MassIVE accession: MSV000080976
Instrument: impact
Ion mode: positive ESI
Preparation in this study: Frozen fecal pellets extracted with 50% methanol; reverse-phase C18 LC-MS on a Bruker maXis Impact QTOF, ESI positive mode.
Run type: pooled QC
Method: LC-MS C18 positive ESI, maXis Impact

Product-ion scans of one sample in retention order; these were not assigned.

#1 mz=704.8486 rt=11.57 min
strong (>30%): 117.096 175.137 380.251 438.295 447.301 467.310 496.335 505.338 621.414 679.459

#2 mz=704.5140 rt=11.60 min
strong (>30%): 409.265 438.287 447.293 467.311 496.333 505.331 525.355 621.424 679.456 704.505

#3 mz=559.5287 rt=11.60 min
strong (>30%): 557.438

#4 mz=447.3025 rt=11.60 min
strong (>30%): 445.279
medium (5-30%): 444.337 445.239

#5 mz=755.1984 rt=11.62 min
strong (>30%): 438.283 467.318 505.343 540.362 598.401 706.156 706.817

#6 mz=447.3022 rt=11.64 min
strong (>30%): 444.332 445.278 445.314

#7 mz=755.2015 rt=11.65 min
strong (>30%): 395.250 424.279 438.291 467.311 540.359 651.432 706.480 711.966 737.495

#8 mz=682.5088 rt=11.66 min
strong (>30%): 679.459 680.465

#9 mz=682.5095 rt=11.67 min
strong (>30%): 679.459 680.468

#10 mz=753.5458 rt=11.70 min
strong (>30%): 186.128 424.277 467.811 511.843 569.374 706.493

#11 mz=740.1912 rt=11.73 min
strong (>30%): 158.968 175.140 431.284 737.494

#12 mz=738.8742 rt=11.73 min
strong (>30%): 373.239 375.243 460.310 518.344 525.360 547.356 665.437 736.491

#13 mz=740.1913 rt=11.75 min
strong (>30%): 90.979 460.300 467.310 489.328 496.331 505.341 547.358 736.991 737.487 738.508

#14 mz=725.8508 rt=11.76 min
strong (>30%): 438.294 467.311 496.838 706.815

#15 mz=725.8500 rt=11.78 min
strong (>30%): 175.137 186.128 389.250 447.289 467.311 554.879 621.417 641.437
medium (5-30%): 496.334 723.477

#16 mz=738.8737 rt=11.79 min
strong (>30%): 175.139 402.264 431.285 433.275 438.284 460.808 467.308 489.329 554.369 736.502

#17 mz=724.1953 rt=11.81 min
strong (>30%): 186.129 351.233 380.250 438.288 447.295 467.317 496.332 554.375 621.420 679.454

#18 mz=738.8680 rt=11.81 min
strong (>30%): 157.110 402.262 431.284 433.278 447.302 496.333 547.365 547.873 679.456 737.006

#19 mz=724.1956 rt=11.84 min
strong (>30%): 117.094 409.268 409.772 447.300 467.312 496.833 525.358 621.422 721.470 722.472

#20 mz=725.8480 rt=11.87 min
strong (>30%): 380.248 389.249 409.271 438.292 438.790 467.314 467.812 496.332 525.350 679.461

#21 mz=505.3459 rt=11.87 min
strong (>30%): 503.323 503.358
medium (5-30%): 502.365

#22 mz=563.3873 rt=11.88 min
strong (>30%): 563.379
medium (5-30%): 561.360
weak (<5%): 560.395 560.426

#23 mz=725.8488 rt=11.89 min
strong (>30%): 380.248 438.294 438.794 447.295 467.312 496.332 505.336 554.381 563.388 679.465

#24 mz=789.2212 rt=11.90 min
strong (>30%): 562.376 740.527 785.565

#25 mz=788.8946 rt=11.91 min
strong (>30%): 785.070 785.583

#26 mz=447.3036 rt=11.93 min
strong (>30%): 444.334 445.278 445.313
medium (5-30%): 162.057 184.982

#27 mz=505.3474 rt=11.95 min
strong (>30%): 503.318 503.356
medium (5-30%): 163.001 502.393

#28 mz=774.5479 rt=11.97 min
strong (>30%): 172.116 438.296 540.357 693.988 726.185

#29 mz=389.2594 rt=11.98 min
strong (>30%): 387.237 389.254
medium (5-30%): 184.985

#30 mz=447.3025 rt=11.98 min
strong (>30%): 445.276 445.314 447.296
medium (5-30%): 90.983 444.340
